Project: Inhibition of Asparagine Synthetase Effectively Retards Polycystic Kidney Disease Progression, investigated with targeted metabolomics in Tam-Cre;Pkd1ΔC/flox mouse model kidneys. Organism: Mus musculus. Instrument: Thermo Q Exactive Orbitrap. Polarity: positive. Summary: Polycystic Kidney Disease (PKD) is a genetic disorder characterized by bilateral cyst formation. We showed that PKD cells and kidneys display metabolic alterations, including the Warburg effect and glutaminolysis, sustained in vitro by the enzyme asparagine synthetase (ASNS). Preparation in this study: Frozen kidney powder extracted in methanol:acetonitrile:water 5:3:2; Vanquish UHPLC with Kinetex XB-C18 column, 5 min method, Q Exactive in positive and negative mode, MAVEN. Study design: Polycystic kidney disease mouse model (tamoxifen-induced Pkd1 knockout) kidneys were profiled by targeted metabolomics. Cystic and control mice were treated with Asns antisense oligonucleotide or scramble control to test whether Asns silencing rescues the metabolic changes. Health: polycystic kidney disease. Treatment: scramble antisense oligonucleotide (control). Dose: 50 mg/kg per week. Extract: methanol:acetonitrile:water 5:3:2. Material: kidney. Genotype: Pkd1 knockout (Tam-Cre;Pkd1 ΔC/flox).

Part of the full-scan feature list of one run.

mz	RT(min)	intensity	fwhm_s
68.993	1.98	1.3e5	10
180.175	1.98	8.5e4	1
153.993	1.98	6.9e4	10
367.173	1.98	6.0e4	1
245.175	1.98	6.0e4	1
427.267	1.99	9.4e5	2
387.274	1.99	7.8e5	2
171.149	1.99	3.4e5	67
246.170	1.99	3.1e5	1
422.311	1.99	3.1e5	2
566.290	1.99	2.0e5	1
130.522	1.99	1.9e5	15
508.376	1.99	1.7e5	3
369.264	1.99	1.2e5	2
258.116	1.99	8.6e4	3
109.524	1.99	7.6e4	9
516.299	1.99	6.4e4	2
383.167	1.99	6.0e4	2
636.388	1.99	6.0e4	3
320.295	1.99	7.2e5	6
388.306	1.99	6.6e5	1
151.112	1.99	3.6e5	2
346.310	1.99	3.5e5	5
546.355	1.99	2.4e5	2
431.750	1.99	1.9e5	10
199.130	1.99	1.8e5	2
135.081	1.99	1.4e5	1
202.144	1.99	1.3e5	1
421.265	1.99	1.1e5	2
430.250	1.99	9.6e4	9
410.725	1.99	9.3e4	7
415.763	1.99	8.9e4	7
232.100	1.99	8.5e4	1
391.243	1.99	8.1e4	12
337.168	1.99	7.9e4	1
382.295	2.00	7.0e5	1
130.533	2.00	3.5e5	12
304.230	2.00	2.7e5	1
200.237	2.00	2.3e5	2
833.530	2.00	1.0e5	4
256.263	2.00	8.6e4	4
178.035	2.00	8.0e4	1
440.314	2.00	7.6e4	2
256.154	2.00	7.5e4	1
255.159	2.00	6.2e4	8
432.764	2.00	1.9e5	8
306.195	2.00	1.6e5	1
423.758	2.00	1.3e5	11
369.352	2.00	1.1e5	12
315.178	2.00	1.0e5	2
258.279	2.00	9.0e4	1
177.148	2.00	5.7e4	2
212.237	2.00	5.6e4	1
718.466	2.00	5.3e4	2
407.756	2.01	2.5e5	8
387.358	2.01	2.1e5	1
180.102	2.01	1.2e5	1
438.321	2.01	1.1e5	1
678.471	2.01	1.1e5	4
293.196	2.01	1.0e5	1
480.345	2.01	8.3e4	2
429.750	2.01	7.8e4	7
280.263	2.01	1.5e6	2
227.201	2.01	9.5e4	5
77.952	2.01	8.9e4	9
325.169	2.01	8.4e4	2
258.170	2.01	7.9e4	2
844.526	2.01	7.2e4	11
239.164	2.01	6.1e4	4
459.488	2.02	2.7e5	1
112.520	2.02	1.9e5	4
342.189	2.02	8.8e4	9
760.642	2.02	7.0e4	7
89.619	2.02	8.3e5	5
414.321	2.02	6.3e5	2
423.289	2.02	5.7e5	1
244.137	2.02	4.1e5	2
214.253	2.02	4.0e5	2
345.206	2.02	3.3e5	2
719.570	2.02	1.2e5	8
80.050	2.02	1.2e5	3
213.110	2.02	1.0e5	2
400.251	2.02	7.3e4	1
432.251	2.02	7.0e4	4
153.127	2.02	5.6e4	3
818.062	2.02	5.1e4	3
276.269	2.02	9.1e5	1
223.988	2.02	6.3e5	24
502.293	2.02	5.9e5	4
342.278	2.02	4.8e5	10
330.246	2.02	3.2e5	1
272.295	2.02	3.0e5	1
394.295	2.02	2.3e5	1
351.283	2.02	1.9e5	6
376.175	2.02	1.6e5	1
359.149	2.02	1.5e5	1
286.274	2.02	1.1e5	3
806.619	2.02	1.0e5	4
423.234	2.02	7.4e4	4
704.523	2.02	6.7e4	5
606.413	2.02	5.9e4	2
240.232	2.03	4.5e5	1
214.180	2.03	4.0e5	2
365.277	2.03	3.2e5	2
258.206	2.03	2.5e5	1
90.009	2.03	1.6e5	3
689.559	2.03	1.6e5	13
243.159	2.03	1.2e5	2
608.392	2.03	1.1e5	4
228.159	2.03	1.1e5	2
675.544	2.03	1.1e5	6
726.534	2.03	1.1e5	10
240.196	2.03	1.0e5	1
812.543	2.03	9.4e4	12
197.154	2.03	8.7e4	6
438.298	2.03	7.3e4	2
757.622	2.03	5.7e4	8
179.143	2.03	5.2e4	2
430.748	2.03	9.6e5	10
89.619	2.03	9.1e5	1
828.552	2.03	7.4e5	22
186.131	2.03	3.9e5	8
213.142	2.03	2.4e5	8
443.233	2.03	2.2e5	2
317.196	2.03	2.2e5	1
415.261	2.03	1.6e5	7
806.521	2.03	1.6e5	7
176.110	2.03	1.3e5	1
447.293	2.03	1.3e5	2
786.506	2.03	1.1e5	14
209.154	2.03	1.0e5	2
425.311	2.03	9.4e4	1
624.351	2.03	8.7e4	8
718.538	2.03	8.1e4	7
88.066	2.03	7.0e4	7
311.222	2.03	6.9e4	5
295.227	2.04	1.5e6	2
650.439	2.04	4.0e5	3
580.361	2.04	3.4e5	3
731.607	2.04	2.8e5	12
544.340	2.04	2.7e5	5
791.577	2.04	2.3e5	14
228.269	2.04	2.2e5	1
227.164	2.04	2.1e5	2
339.178	2.04	1.1e5	1
419.250	2.04	9.2e4	7
99.081	2.04	8.4e4	4
774.600	2.04	8.3e4	4
125.096	2.04	7.8e4	2
358.295	2.04	7.7e4	1
81.731	2.04	7.4e4	14
742.574	2.04	6.2e4	4
566.382	2.04	6.0e4	5
294.228	2.04	5.8e4	3
128.071	2.04	5.3e4	4
440.337	2.04	7.1e5	1
313.237	2.04	6.6e5	2
320.295	2.04	6.4e5	1
213.600	2.04	2.6e5	2
106.065	2.04	1.1e5	2
297.242	2.04	8.6e4	9
377.228	2.04	7.4e4	2
690.563	2.04	7.1e4	8
167.107	2.04	6.0e4	4
778.538	2.04	5.8e4	4
299.110	2.05	1.4e6	1
302.305	2.05	1.3e6	1
277.128	2.05	7.9e5	2
353.230	2.05	7.6e5	2
124.087	2.05	4.5e5	2
427.267	2.05	2.9e5	2
318.300	2.05	2.8e5	2
387.274	2.05	2.2e5	2
203.091	2.05	1.7e5	2
157.050	2.05	1.4e5	2
294.155	2.05	1.3e5	1
322.186	2.05	1.2e5	1
195.138	2.05	8.8e4	8
342.373	2.05	8.4e4	2
371.316	2.05	5.4e4	2
329.316	2.05	1.5e6	1
347.222	2.05	5.6e5	1
405.285	2.05	4.8e5	2
464.337	2.05	1.8e5	1
272.186	2.05	1.6e5	1
692.931	2.05	1.0e5	2
240.159	2.05	9.3e4	2
224.128	2.05	7.2e4	2
185.117	2.05	5.6e4	1
396.311	2.06	1.4e6	1
113.071	2.06	7.7e5	2
258.279	2.06	4.6e5	1
348.326	2.06	3.0e5	3
99.014	2.06	2.1e5	2
331.676	2.06	1.1e5	2
338.177	2.06	8.1e4	2
268.263	2.06	6.9e4	3
773.589	2.06	5.3e4	4
546.353	2.06	1.5e6	3
310.162	2.06	1.1e6	3
